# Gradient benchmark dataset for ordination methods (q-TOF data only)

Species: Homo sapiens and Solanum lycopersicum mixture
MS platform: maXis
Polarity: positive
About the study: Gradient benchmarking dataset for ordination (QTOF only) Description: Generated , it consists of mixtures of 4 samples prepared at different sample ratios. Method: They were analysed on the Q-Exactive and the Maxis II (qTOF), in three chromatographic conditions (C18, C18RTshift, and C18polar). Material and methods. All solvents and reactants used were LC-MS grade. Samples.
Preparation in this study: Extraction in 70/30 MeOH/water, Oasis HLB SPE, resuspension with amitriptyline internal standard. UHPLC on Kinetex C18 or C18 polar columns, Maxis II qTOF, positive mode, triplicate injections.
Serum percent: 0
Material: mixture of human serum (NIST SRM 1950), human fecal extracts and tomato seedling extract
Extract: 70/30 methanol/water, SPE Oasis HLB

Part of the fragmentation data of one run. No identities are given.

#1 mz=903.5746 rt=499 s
strong (>30%): 903.564
medium (5-30%): 471.343
weak (<5%): 277.213 455.298 457.240 457.301 469.219 470.335 471.217 472.344 491.307 497.331 499.343 901.587

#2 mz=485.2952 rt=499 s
strong (>30%): 155.008 173.133 187.150 419.224 482.287 482.788 485.294
medium (5-30%): 135.078 147.078 155.069 187.035 191.105 219.137 301.208

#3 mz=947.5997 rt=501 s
strong (>30%): 947.590
medium (5-30%): 497.346
weak (<5%): 155.067 243.090 298.209 341.303 470.337 471.328 498.331 499.335 501.328 501.369 529.331 643.490

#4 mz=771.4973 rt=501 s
strong (>30%): 771.486
medium (5-30%): 397.270 398.275 415.284 416.284
weak (<5%): 130.066 155.067 167.084 375.284 417.285 471.334 623.407 769.448 769.514

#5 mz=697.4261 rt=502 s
strong (>30%): 81.068 116.070 233.167 323.252 330.049 345.135 349.271 350.208 353.205 395.195 433.333 442.722 639.404 695.466

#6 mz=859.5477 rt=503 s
strong (>30%): 859.538
weak (<5%): 273.226 292.231 341.303 429.323 455.311 456.316 482.331

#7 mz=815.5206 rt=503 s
strong (>30%): 815.510
weak (<5%): 380.217 381.204 397.269 443.343 455.312 471.350

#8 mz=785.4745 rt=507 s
strong (>30%): 785.464
medium (5-30%): 449.258
weak (<5%): 184.075 257.135 357.277 411.252 413.234 431.244 449.190 450.262 487.344 488.353 727.457 728.455

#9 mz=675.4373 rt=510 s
strong (>30%): 103.038 165.091 247.206 291.230
medium (5-30%): 103.021 121.063 131.067 133.086 149.094 163.110 203.104 207.125 209.115 261.218

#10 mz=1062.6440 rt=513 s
strong (>30%): 1062.631
weak (<5%): 104.107 141.056 155.068 173.086 305.180 443.309 483.261 506.376 524.378 531.318 547.360 625.327 671.225

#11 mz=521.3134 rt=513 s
strong (>30%): 184.073
medium (5-30%): 104.106 521.308
weak (<5%): 86.095 124.999 222.059 258.110 341.304 506.359

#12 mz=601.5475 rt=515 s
strong (>30%): 247.242 265.252 283.263
medium (5-30%): 135.116 139.111 149.132 153.127 163.147 167.142 177.163 195.174 248.245 266.256 284.267

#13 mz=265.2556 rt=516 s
strong (>30%): 91.053 93.069 95.084 97.064 107.084 109.100 121.100 135.117 247.244 265.255
medium (5-30%): 81.067 105.068 123.114 149.132

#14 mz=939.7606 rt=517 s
strong (>30%): 357.231 639.486 640.489
medium (5-30%): 339.220 358.234 375.241 641.492
weak (<5%): 376.245

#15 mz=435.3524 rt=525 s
strong (>30%): 161.131 177.090 289.217
medium (5-30%): 147.113 150.068 162.136 175.074 178.095 253.195 254.199 255.209 271.206 273.223 290.220

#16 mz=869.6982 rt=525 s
strong (>30%): 417.336
medium (5-30%): 137.059 177.092 207.105 399.323 418.340 437.195
weak (<5%): 163.076 189.091 208.103 400.331 417.276 419.329 433.328

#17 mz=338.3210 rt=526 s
strong (>30%): 268.300
medium (5-30%): 269.303
weak (<5%): 254.287 310.320

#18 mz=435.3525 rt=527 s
strong (>30%): 161.132 177.091 255.211 273.221
medium (5-30%): 145.100 147.116 150.071 162.136 173.136 175.074 175.150 253.197 256.212 274.226

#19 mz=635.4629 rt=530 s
strong (>30%): 355.217 373.226
medium (5-30%): 321.247 337.107 337.208 338.316 356.198 374.227
weak (<5%): 209.083 355.163 355.438 372.190 373.116 633.425

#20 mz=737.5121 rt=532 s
strong (>30%): 737.502
medium (5-30%): 187.035 321.240 363.282 437.264 437.339 441.257 735.397
weak (<5%): 343.217 436.330 437.177 449.253 735.455 735.553

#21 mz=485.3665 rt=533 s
strong (>30%): 485.360
medium (5-30%): 165.092 321.276 322.277
weak (<5%): 120.964 136.122 160.076 166.094 186.063 187.074 187.154 319.259 341.236 483.340

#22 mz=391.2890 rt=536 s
strong (>30%): 137.059 177.091
medium (5-30%): 138.061 163.074 165.090 178.095 191.105
weak (<5%): 109.062 149.095 151.075 166.093 175.110 192.110 205.124

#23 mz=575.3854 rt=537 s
strong (>30%): 575.377
medium (5-30%): 517.371
weak (<5%): 133.103 136.067 155.108 189.136 223.094 263.064 345.148 389.176 399.303 518.315 518.372 519.371

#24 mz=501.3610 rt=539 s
strong (>30%): 501.355
medium (5-30%): 499.335
weak (<5%): 161.087 201.936 225.071 279.196 331.122 381.341 498.361

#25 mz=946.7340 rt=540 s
strong (>30%): 484.354 485.358
medium (5-30%): 486.366
weak (<5%): 321.276 483.345 487.366

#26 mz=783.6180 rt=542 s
strong (>30%): 484.353 485.359
medium (5-30%): 321.276 486.363
weak (<5%): 483.345 487.366

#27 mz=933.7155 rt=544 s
strong (>30%): 635.455 636.458
medium (5-30%): 337.205 355.216 373.226 637.461
weak (<5%): 356.219 374.231

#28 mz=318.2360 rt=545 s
strong (>30%): 95.084 109.101 123.119 133.099 137.102 141.127 147.117 165.091 201.116 205.071 217.111 219.127 231.093 235.126

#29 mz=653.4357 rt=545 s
strong (>30%): 371.188 373.189
medium (5-30%): 215.058 217.053 271.085 289.095 299.115 353.175 355.179 372.190 374.193 375.184 391.200 653.429

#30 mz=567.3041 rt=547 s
strong (>30%): 127.074 135.082 165.091 185.129 508.282 509.272 531.309
medium (5-30%): 163.073 267.119 273.155 284.306 322.254 565.292 565.357

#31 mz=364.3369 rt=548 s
strong (>30%): 294.315 364.333
medium (5-30%): 295.318 339.214
weak (<5%): 145.099 146.106 280.310 293.905 294.174 294.255 336.329 357.228

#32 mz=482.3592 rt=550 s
strong (>30%): 165.091 321.277
medium (5-30%): 166.096 187.073 322.278
weak (<5%): 137.094 149.096 186.065 221.114 251.163 273.064 337.245 339.223 482.353

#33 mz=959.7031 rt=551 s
strong (>30%): 155.009 165.090 173.020 229.047 484.350 485.352 497.324
medium (5-30%): 230.053 247.058 423.284 424.290 498.335 499.374 501.351

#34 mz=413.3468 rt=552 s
strong (>30%): 151.074 177.090 191.108
medium (5-30%): 119.085 159.080 165.087 176.086 178.093 189.093 203.106 205.121 355.221
weak (<5%): 147.117 231.141

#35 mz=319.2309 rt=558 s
strong (>30%): 165.091
medium (5-30%): 109.099 137.096 166.095
weak (<5%): 95.087 119.084 147.080 149.128 165.046 177.091 205.125

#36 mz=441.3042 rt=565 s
strong (>30%): 107.084 135.120 147.116 149.098 165.091 177.161
medium (5-30%): 93.069 95.086 131.082 133.100 153.110 173.135 203.179 425.342

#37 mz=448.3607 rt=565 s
strong (>30%): 191.106
medium (5-30%): 151.074 152.082 164.083 189.091 192.110 203.107
weak (<5%): 149.097 163.076 165.089 190.095 231.137 412.330 430.341

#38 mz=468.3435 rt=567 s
strong (>30%): 151.074
medium (5-30%): 111.115 152.079 177.089 189.091 191.105 205.122 213.092 217.119 243.050 261.065 321.276 389.092 431.355

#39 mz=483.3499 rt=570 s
strong (>30%): 319.261 483.343
medium (5-30%): 320.264 481.363
weak (<5%): 95.087 119.082 149.095 165.090 187.072 218.131 233.190 321.267 397.271 481.249

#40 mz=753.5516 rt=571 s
strong (>30%): 592.436 593.439
medium (5-30%): 328.156 594.437 610.447 611.450
weak (<5%): 151.074 165.092 166.088 425.335 608.428 626.438 717.524 718.526

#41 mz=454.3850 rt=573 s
strong (>30%): 173.107
medium (5-30%): 137.060 151.079 165.091 174.112 187.149 190.134 201.164 454.385
weak (<5%): 133.099 145.101 147.090 203.178 229.199

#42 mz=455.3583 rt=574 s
strong (>30%): 173.106 187.147 201.162 203.180
medium (5-30%): 109.101 135.118 151.074 159.116 174.105 189.162 215.177 229.193 247.172 437.349

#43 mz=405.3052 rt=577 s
strong (>30%): 151.074
medium (5-30%): 123.080 152.079 191.107 205.123
weak (<5%): 150.067 177.090 192.110 373.195

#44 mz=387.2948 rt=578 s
strong (>30%): 191.106
medium (5-30%): 135.079 151.076 163.111 173.095 175.112 176.084 177.090 192.110 205.123
weak (<5%): 161.096 176.117 189.125 190.094

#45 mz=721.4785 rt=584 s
strong (>30%): 721.470
weak (<5%): 95.084 125.061 201.104 365.136 663.461 719.474

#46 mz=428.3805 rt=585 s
strong (>30%): 85.027 151.074 165.091 177.091 191.106 205.122 311.298 428.376
medium (5-30%): 95.085 135.078 144.099 149.096 189.091 369.299

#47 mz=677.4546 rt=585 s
strong (>30%): 184.075 279.232 337.208 473.308 522.217 522.264 619.441 620.437
medium (5-30%): 175.111 338.158 352.349 471.344 520.195

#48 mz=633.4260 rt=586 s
strong (>30%): 633.418
medium (5-30%): 575.411
weak (<5%): 184.071 253.067 279.142 307.191 576.408 584.221 631.414 631.451

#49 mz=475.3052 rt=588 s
strong (>30%): 251.046 307.111 363.174
medium (5-30%): 123.118 145.099 165.091 179.106 189.001 252.048 308.117 364.174 472.338 473.335
weak (<5%): 175.111

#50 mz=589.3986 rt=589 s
strong (>30%): 589.392
medium (5-30%): 531.387 532.387
weak (<5%): 147.101 157.099 259.188 295.147 299.142 306.151 335.156 335.196 378.162 382.325 558.015

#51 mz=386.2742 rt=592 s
strong (>30%): 135.043
medium (5-30%): 131.050 136.045 161.060 303.185 313.179 383.338 384.345
weak (<5%): 128.112 133.060 145.061 163.076 187.076 304.197

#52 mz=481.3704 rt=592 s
strong (>30%): 225.090 481.366
medium (5-30%): 201.129 226.099 297.184 319.258 321.275 397.310 451.351 479.351
weak (<5%): 147.114 317.234 452.354 463.354

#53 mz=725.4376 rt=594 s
strong (>30%): 303.187 725.434
medium (5-30%): 243.042 285.176 299.126 307.176 321.191 501.322 513.323 531.330 532.345 612.340 613.348 723.447

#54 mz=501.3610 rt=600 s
strong (>30%): 501.356
medium (5-30%): 499.370
weak (<5%): 159.121 177.055 262.186 264.186 278.295 304.243 342.311 483.353

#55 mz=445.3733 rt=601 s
strong (>30%): 165.090
medium (5-30%): 137.095 166.094 177.090 203.106
weak (<5%): 149.096 189.091 191.108 204.111 217.122

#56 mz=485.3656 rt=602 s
strong (>30%): 485.360
medium (5-30%): 321.278
weak (<5%): 165.089 203.101 225.054 227.045 228.041 283.263 302.062 375.187 482.381 483.283 483.360 483.388

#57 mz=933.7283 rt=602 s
strong (>30%): 471.345 485.359 486.364
medium (5-30%): 470.336 472.344 484.353
weak (<5%): 165.094 469.332 483.346 485.260 487.365

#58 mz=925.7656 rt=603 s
strong (>30%): 165.091 427.359
medium (5-30%): 166.093 177.089 203.108 428.356 445.366 922.009
weak (<5%): 189.088 191.107 275.272 446.370 486.371 923.035

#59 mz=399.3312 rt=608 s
strong (>30%): 115.962 135.080 175.112 381.314
medium (5-30%): 109.100 133.099 133.972 147.113 149.098 161.097 161.135 173.097 189.127 245.226

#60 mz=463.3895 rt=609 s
strong (>30%): 165.091 205.121
medium (5-30%): 149.095 164.081 166.096 203.106 206.127 225.043 444.364
weak (<5%): 109.100 137.095 178.095 191.105 204.109

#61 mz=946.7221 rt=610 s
strong (>30%): 484.353 485.359
medium (5-30%): 321.278 483.349 486.365
weak (<5%): 227.102 481.371 487.365

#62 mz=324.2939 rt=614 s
strong (>30%): 292.264
medium (5-30%): 91.047 97.052 107.093 109.097 110.062 127.035 233.901 250.218 264.229 264.266 265.271 293.264

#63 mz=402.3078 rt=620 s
strong (>30%): 120.080
medium (5-30%): 115.963 117.959 121.087 133.978 135.965 149.098 149.987 165.089 166.087 187.112 247.933 311.179 329.201

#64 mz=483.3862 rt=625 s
strong (>30%): 133.100 203.181 426.387 481.362
medium (5-30%): 107.083 135.111 147.116 159.118 163.147 177.160 205.192 245.222 407.363 425.379

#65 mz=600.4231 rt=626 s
strong (>30%): 121.101 143.085 145.102 157.099 165.089 171.116 185.132 203.144 221.153 233.154 303.197 352.239
medium (5-30%): 197.130 237.148

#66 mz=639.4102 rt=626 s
strong (>30%): 639.401
medium (5-30%): 95.090 177.085 181.118 261.145 367.189 433.268 547.343 548.352 550.364 621.392 622.395 637.404
weak (<5%): 481.295

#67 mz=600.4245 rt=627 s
strong (>30%): 145.100 157.100 159.116 165.091 171.115 185.132 197.134 203.143 221.154 233.153 237.150 303.197 352.240
medium (5-30%): 189.126

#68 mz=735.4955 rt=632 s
strong (>30%): 735.489
medium (5-30%): 184.071
weak (<5%): 123.082 190.028 197.047 203.103 405.301 423.163 431.244 481.371 622.484 677.492 732.553 733.518

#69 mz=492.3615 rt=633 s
strong (>30%): 192.047
medium (5-30%): 161.130 193.055 456.323 457.335 474.340 475.337
weak (<5%): 97.067 157.140 165.083 194.043 311.191 433.282 476.361

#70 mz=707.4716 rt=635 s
strong (>30%): 582.380 583.388 707.464
medium (5-30%): 151.076 581.375 584.386
weak (<5%): 191.105 203.108 205.115 315.147 349.270 367.264 385.276 582.255

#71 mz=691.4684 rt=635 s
strong (>30%): 691.462
medium (5-30%): 184.070 633.453
weak (<5%): 155.006 180.102 223.096 227.170 319.225 353.273 365.199 522.229 576.513 634.468 689.465

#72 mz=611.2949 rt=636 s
strong (>30%): 611.288
medium (5-30%): 313.208 317.201 471.378 524.280 533.252 534.244 550.254 551.261 552.275 561.246 579.249 593.266 594.283

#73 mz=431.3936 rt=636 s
strong (>30%): 149.095 189.127
medium (5-30%): 150.099 175.112 203.144
weak (<5%): 174.104 190.131

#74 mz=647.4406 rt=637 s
strong (>30%): 647.436
medium (5-30%): 589.419
weak (<5%): 125.060 137.975 255.223 299.197 339.206 478.316 590.438 645.437 645.565

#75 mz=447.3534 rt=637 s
strong (>30%): 195.066 209.080 223.096 237.114 251.131 447.347
medium (5-30%): 149.095 165.094 166.094 181.049 189.129 238.119 265.146 293.182

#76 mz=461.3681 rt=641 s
strong (>30%): 165.090
medium (5-30%): 137.092 149.097 161.131 164.082 166.095 175.112 179.073 203.105 205.120 444.367
weak (<5%): 109.102 163.113 190.099

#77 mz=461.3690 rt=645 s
strong (>30%): 165.090
medium (5-30%): 149.095 163.111 164.083 166.094 177.091 191.106 205.123 444.363
weak (<5%): 109.100 123.116 137.093 203.108 445.358

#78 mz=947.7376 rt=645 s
strong (>30%): 484.353 485.359
medium (5-30%): 483.345 486.364
weak (<5%): 321.277 487.363

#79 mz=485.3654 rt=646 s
strong (>30%): 321.277 485.359
medium (5-30%): 322.280 483.345
weak (<5%): 186.065

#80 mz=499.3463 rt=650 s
strong (>30%): 109.103 175.144 181.121 307.262 321.199 333.288 481.326 482.329 483.346 497.361
medium (5-30%): 178.985 189.166 197.108 203.183

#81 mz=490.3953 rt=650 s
strong (>30%): 133.101 134.060 135.116 172.073 178.089 192.046 199.146 206.082 214.123 224.093 400.356
medium (5-30%): 146.055 180.103 428.350

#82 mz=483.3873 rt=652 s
strong (>30%): 483.382
medium (5-30%): 107.086 321.274 481.367
weak (<5%): 105.069 135.119 163.011 228.240 283.269 481.255 481.287

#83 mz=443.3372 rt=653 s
strong (>30%): 149.095 188.071
medium (5-30%): 146.059 150.099 159.093 165.092 189.073 339.221
weak (<5%): 93.068 121.101 160.090 187.086 203.183 205.099

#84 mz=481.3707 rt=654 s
strong (>30%): 481.367
medium (5-30%): 149.096 451.352 465.330
weak (<5%): 109.100 133.102 150.099 176.116 209.083 251.098 331.201 452.362 463.360 479.354

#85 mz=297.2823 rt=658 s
strong (>30%): 93.069 95.084 97.065 107.085 109.099 121.099 135.115 149.132
medium (5-30%): 97.100 111.080 163.149 177.164 247.242 265.251

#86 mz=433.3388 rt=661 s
strong (>30%): 137.058 177.090
medium (5-30%): 121.101 138.060 149.093 163.074 189.127 191.105
weak (<5%): 136.050 178.088 189.088 192.108 386.311 431.310

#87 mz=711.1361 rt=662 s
strong (>30%): 711.128
medium (5-30%): 134.984 234.173 263.235 337.172 337.281 355.066 368.360 399.240 597.485 599.497 600.518 709.475 709.511

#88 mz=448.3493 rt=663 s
strong (>30%): 136.075 165.054 182.082
medium (5-30%): 119.051 123.044 137.061 147.043 165.093 166.055 183.079
weak (<5%): 95.077 137.080 148.045 205.123

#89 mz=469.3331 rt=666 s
strong (>30%): 451.313 469.327
medium (5-30%): 96.089 121.103 175.106 188.043 361.182 452.324

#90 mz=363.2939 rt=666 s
strong (>30%): 179.143
medium (5-30%): 123.081 135.079 180.145 195.069 296.332 319.195 363.290
weak (<5%): 81.071 180.119 196.072 197.058 210.053 217.037

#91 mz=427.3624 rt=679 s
strong (>30%): 165.090
medium (5-30%): 137.095 149.095 163.111 166.094 175.112 177.091 191.106 203.106 205.122 219.138
weak (<5%): 135.080 189.091 189.127
